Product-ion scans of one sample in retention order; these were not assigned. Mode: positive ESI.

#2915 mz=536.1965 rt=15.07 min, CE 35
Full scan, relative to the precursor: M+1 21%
mass/charge: 245.2538,360.3346,373.0128,429.7540,454.9850,470.4138,492.2131,501.2991,514.0549,518.1010
RelativeIntensity: 41,34,50,35,45,100,35,42,39,46

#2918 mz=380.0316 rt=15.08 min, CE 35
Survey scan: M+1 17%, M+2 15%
mass/charge: 311.9079
RelativeIntensity: 100

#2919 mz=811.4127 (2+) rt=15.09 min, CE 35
mass/charge: 666.1424,680.0587,680.9453,722.3363,736.5887,737.4092,788.1792,1164.5253,1165.5896,1221.5750
RelativeIntensity: 12,47,7,7,100,14,18,14,12,6

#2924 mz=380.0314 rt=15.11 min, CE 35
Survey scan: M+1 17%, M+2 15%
mass/charge: 311.9506
RelativeIntensity: 100

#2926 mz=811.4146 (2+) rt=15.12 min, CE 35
mass/charge: 666.1295,679.7949,680.5223,723.1044,736.6002,737.4599,788.0840,1164.5343,1165.5557,1221.5314
RelativeIntensity: 13,25,30,8,100,16,20,16,10,7

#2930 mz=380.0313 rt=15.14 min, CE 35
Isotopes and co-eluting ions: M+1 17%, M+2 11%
mass/charge: 311.9051
RelativeIntensity: 100

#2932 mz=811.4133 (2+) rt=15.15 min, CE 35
mass/charge: 666.5008,680.1391,681.0118,722.8710,736.7115,737.4905,788.2492,788.9743,1164.5396,1165.5979
RelativeIntensity: 9,58,16,21,100,28,19,9,19,14

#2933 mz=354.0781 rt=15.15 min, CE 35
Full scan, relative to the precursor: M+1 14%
mass/charge: 122.1224,130.0554,177.0350,207.9816,225.0529,278.9765,336.1288
RelativeIntensity: 1,4,8,13,100,11,2

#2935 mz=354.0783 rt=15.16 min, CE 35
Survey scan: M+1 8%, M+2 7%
mass/charge: 130.1668,177.0333,208.0131,225.0096,260.9961,279.0917,336.0405
RelativeIntensity: 4,8,12,100,1,11,2

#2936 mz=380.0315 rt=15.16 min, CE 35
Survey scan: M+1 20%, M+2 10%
mass/charge: 311.9387
RelativeIntensity: 100

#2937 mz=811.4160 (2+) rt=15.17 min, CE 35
mass/charge: 666.1453,679.8073,680.5127,722.6602,736.5954,737.4813,788.1957,793.2626,1164.4866,1165.5869
RelativeIntensity: 11,22,38,13,100,23,20,7,14,14

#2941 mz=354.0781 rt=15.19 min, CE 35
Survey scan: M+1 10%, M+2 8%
mass/charge: 130.1569,177.0286,207.9543,225.0060,279.0504,336.1668
RelativeIntensity: 3,7,13,100,11,2

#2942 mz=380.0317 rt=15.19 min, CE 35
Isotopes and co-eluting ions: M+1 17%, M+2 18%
mass/charge: 311.9538
RelativeIntensity: 100

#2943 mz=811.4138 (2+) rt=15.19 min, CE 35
mass/charge: 666.1774,679.7623,680.4646,722.6943,736.6142,737.4488,787.7766,788.4891,1164.5175,1165.5779
RelativeIntensity: 12,25,30,10,100,20,10,10,18,11

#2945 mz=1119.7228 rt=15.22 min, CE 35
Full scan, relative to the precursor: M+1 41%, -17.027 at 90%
mass/charge: 626.2811,777.2517,795.2177,811.1053,811.9092,877.8486,1073.3057,1101.2292
RelativeIntensity: 89,100,59,99,77,52,46,88

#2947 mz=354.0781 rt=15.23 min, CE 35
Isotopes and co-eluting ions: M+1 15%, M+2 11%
mass/charge: 130.1239,177.0205,207.8939,225.0108,261.1631,279.0327,335.9990
RelativeIntensity: 4,7,15,100,1,10,2

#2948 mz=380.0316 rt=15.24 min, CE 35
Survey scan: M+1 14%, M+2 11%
mass/charge: 311.9052
RelativeIntensity: 100

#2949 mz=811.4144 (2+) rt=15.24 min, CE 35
mass/charge: 666.1385,680.1455,680.9984,723.2099,736.6932,737.5671,788.0829,793.4800,1164.5221,1165.5692
RelativeIntensity: 14,47,10,12,100,21,18,10,16,14

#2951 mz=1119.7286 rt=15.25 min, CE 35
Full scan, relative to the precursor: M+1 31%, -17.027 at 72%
mass/charge: 393.3708,708.1088,785.8474,1087.7173
RelativeIntensity: 17,54,100,59

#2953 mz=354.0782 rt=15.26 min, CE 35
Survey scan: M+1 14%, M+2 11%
mass/charge: 122.0712,130.0931,177.1812,207.9465,225.0020,260.8783,279.0970,336.0949
RelativeIntensity: 1,3,9,12,100,1,11,1

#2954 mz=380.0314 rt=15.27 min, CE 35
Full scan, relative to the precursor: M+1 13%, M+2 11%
mass/charge: 311.9635
RelativeIntensity: 100

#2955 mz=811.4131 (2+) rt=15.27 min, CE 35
mass/charge: 666.3357,680.1720,681.0342,722.7776,736.7298,737.4537,788.2226,789.0167,1164.5527,1165.5765
RelativeIntensity: 14,54,12,12,100,34,12,8,9,15

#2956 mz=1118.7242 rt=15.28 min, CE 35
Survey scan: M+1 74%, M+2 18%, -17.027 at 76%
mass/charge: 651.2950
RelativeIntensity: 100

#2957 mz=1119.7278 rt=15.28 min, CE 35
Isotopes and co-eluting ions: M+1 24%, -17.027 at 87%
mass/charge: 771.3813,800.6119,808.4388,911.8715,950.1548,1023.8495,1101.9159
RelativeIntensity: 39,57,49,100,95,66,81

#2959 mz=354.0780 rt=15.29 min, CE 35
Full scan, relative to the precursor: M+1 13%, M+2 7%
mass/charge: 130.1001,177.1491,208.0153,225.0133,279.1077,336.0628
RelativeIntensity: 3,7,11,100,11,2

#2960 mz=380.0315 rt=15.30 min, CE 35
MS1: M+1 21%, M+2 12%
mass/charge: 311.9136
RelativeIntensity: 100

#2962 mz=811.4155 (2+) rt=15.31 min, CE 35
mass/charge: 666.1777,679.8524,680.4937,722.7385,736.7556,737.5236,788.2680,1066.4944,1164.4933,1165.5730
RelativeIntensity: 13,17,37,12,100,23,16,7,9,13

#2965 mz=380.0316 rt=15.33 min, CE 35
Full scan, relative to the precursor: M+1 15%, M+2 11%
mass/charge: 311.8922
RelativeIntensity: 100

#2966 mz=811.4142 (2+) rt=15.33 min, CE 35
mass/charge: 666.0982,679.7707,680.5461,723.0764,736.6531,737.4924,788.4479,1065.4751,1164.5381,1165.5350
RelativeIntensity: 15,18,48,14,100,27,25,8,12,18

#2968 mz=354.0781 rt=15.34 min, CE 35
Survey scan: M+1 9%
mass/charge: 130.0959,177.1067,207.9730,225.0384,278.9830,336.0773
RelativeIntensity: 3,9,13,100,11,2

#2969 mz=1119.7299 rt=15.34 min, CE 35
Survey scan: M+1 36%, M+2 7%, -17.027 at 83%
mass/charge: 768.3832,769.3453,874.5021,1014.8368,1086.8645,1091.6914,1101.3229
RelativeIntensity: 10,23,27,20,36,100,34

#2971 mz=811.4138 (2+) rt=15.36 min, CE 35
mass/charge: 666.1860,679.7709,680.5145,722.7219,736.7132,737.4566,788.2149,788.9733,1164.5074,1165.5510
RelativeIntensity: 16,16,46,9,100,27,18,7,13,15

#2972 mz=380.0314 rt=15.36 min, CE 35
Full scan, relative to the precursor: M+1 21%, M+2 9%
mass/charge: 311.9083
RelativeIntensity: 100

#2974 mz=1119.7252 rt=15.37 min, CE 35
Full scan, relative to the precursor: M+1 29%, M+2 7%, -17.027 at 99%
mass/charge: 810.3240,1083.3499,1084.2102
RelativeIntensity: 46,80,100

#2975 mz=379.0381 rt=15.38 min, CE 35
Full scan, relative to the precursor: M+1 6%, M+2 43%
mass/charge: 309.9328,310.9212
RelativeIntensity: 31,100

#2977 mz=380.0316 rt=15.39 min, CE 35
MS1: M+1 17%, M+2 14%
mass/charge: 311.9555
RelativeIntensity: 100

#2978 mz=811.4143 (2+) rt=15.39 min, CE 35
mass/charge: 666.2128,680.1185,680.9422,722.8018,736.7120,737.4819,788.2404,793.5151,1164.5551,1165.5093
RelativeIntensity: 14,52,16,17,100,27,20,11,11,18

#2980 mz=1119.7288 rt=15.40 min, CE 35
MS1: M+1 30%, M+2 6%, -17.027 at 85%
mass/charge: 599.9608,669.5965,681.3487,962.7545,1055.8625,1091.6423
RelativeIntensity: 43,78,89,100,43,37

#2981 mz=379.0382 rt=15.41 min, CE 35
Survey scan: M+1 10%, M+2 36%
mass/charge: 310.1638,311.0027
RelativeIntensity: 52,100

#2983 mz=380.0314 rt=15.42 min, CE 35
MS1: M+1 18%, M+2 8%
mass/charge: 311.9173
RelativeIntensity: 100

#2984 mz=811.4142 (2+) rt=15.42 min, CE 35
mass/charge: 666.0410,679.7782,680.4691,722.7574,736.6430,737.4694,787.8134,788.5695,1164.5042,1165.5052
RelativeIntensity: 10,23,29,12,100,22,7,15,13,11

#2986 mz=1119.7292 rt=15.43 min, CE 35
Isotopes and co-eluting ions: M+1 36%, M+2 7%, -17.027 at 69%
mass/charge: 571.3927,655.8032,763.7673,795.4623,1005.5017,1069.1820,1085.5447
RelativeIntensity: 20,21,21,57,29,100,11

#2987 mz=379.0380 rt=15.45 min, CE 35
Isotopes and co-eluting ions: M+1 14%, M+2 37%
mass/charge: 310.0064,310.9684
RelativeIntensity: 31,100

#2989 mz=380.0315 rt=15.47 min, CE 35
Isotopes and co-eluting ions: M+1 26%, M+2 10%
mass/charge: 311.9248
RelativeIntensity: 100

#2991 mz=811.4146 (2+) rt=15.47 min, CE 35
mass/charge: 666.2684,680.3227,722.7560,736.6710,737.4413,788.3284,789.0451,793.2453,1164.5382,1165.5823
RelativeIntensity: 14,62,15,100,34,18,8,8,10,17

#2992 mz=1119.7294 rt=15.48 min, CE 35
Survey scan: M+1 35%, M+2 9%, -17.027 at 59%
mass/charge: 871.6851,978.1074,1074.3965,1101.2471
RelativeIntensity: 15,76,11,100

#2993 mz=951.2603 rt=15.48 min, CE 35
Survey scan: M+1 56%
mass/charge: 345.3878,654.6891,742.6042,750.7952,781.4423,783.2173,789.1646,797.0704,822.0775,932.5683
RelativeIntensity: 87,41,27,21,49,48,40,49,100,26

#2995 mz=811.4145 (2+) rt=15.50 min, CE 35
mass/charge: 666.2132,680.2125,681.0024,722.8146,736.7549,737.5327,788.4813,1065.5325,1164.5500,1165.5032
RelativeIntensity: 9,46,10,10,100,19,16,7,7,14

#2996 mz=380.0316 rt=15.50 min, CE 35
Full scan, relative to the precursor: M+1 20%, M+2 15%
mass/charge: 311.8851
RelativeIntensity: 100

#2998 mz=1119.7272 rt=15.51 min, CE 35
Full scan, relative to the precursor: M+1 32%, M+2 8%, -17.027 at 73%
mass/charge: 510.3542,571.2834,795.1940,910.5791
RelativeIntensity: 21,90,74,100

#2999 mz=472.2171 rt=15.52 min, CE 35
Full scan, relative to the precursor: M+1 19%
mass/charge: 251.1306
RelativeIntensity: 100

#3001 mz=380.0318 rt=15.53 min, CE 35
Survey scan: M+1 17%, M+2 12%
mass/charge: 311.9230
RelativeIntensity: 100

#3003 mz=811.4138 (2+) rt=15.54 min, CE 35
mass/charge: 666.1846,680.1522,680.9477,723.0040,736.6819,737.6099,787.8170,788.6028,1164.5221,1165.5193
RelativeIntensity: 12,56,11,9,100,20,10,20,13,14

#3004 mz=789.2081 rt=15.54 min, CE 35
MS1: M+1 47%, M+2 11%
mass/charge: 302.9883,465.0512,553.2567,626.8715,694.2781,694.9309,715.0143,737.9156,771.0905,772.2181
RelativeIntensity: 48,100,13,80,15,12,28,16,25,20

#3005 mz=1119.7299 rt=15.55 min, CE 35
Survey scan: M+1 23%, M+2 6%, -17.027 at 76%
mass/charge: 666.6440,1009.0159
RelativeIntensity: 24,100

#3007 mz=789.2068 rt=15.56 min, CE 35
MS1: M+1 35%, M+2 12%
mass/charge: 303.1246,366.6978,399.0199,465.0900,489.2113,579.5187,609.0970,626.9881,657.2911,767.6219
RelativeIntensity: 58,12,5,70,7,7,6,100,5,11

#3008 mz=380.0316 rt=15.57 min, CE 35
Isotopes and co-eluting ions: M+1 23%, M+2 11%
mass/charge: 311.9397
RelativeIntensity: 100

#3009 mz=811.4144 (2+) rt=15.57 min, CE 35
mass/charge: 666.4660,680.1885,680.9567,723.0488,736.7381,737.5076,788.3294,793.4047,1164.4884,1165.5000
RelativeIntensity: 13,57,20,14,100,33,23,8,10,20

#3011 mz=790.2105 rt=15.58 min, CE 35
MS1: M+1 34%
mass/charge: 303.0817,465.1235,466.1224,626.8863,628.0085,657.0960,658.3660,706.8015,768.0336,771.7557
RelativeIntensity: 69,86,65,52,100,29,63,41,29,40

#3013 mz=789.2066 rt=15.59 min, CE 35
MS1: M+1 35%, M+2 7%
mass/charge: 303.0832,414.2994,447.1753,465.1144,626.9693,736.2579,751.1532,762.9948,767.9343,770.8725
RelativeIntensity: 62,7,10,100,81,8,7,9,15,23

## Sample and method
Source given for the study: Brassica oleracea var. capitata
Acquired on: LTQ-FT (Thermo Fisher Scientific)
Sample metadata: cultivar: K7-705; tissue: leaf; organism: Brassica oleracea var. capitata
Study: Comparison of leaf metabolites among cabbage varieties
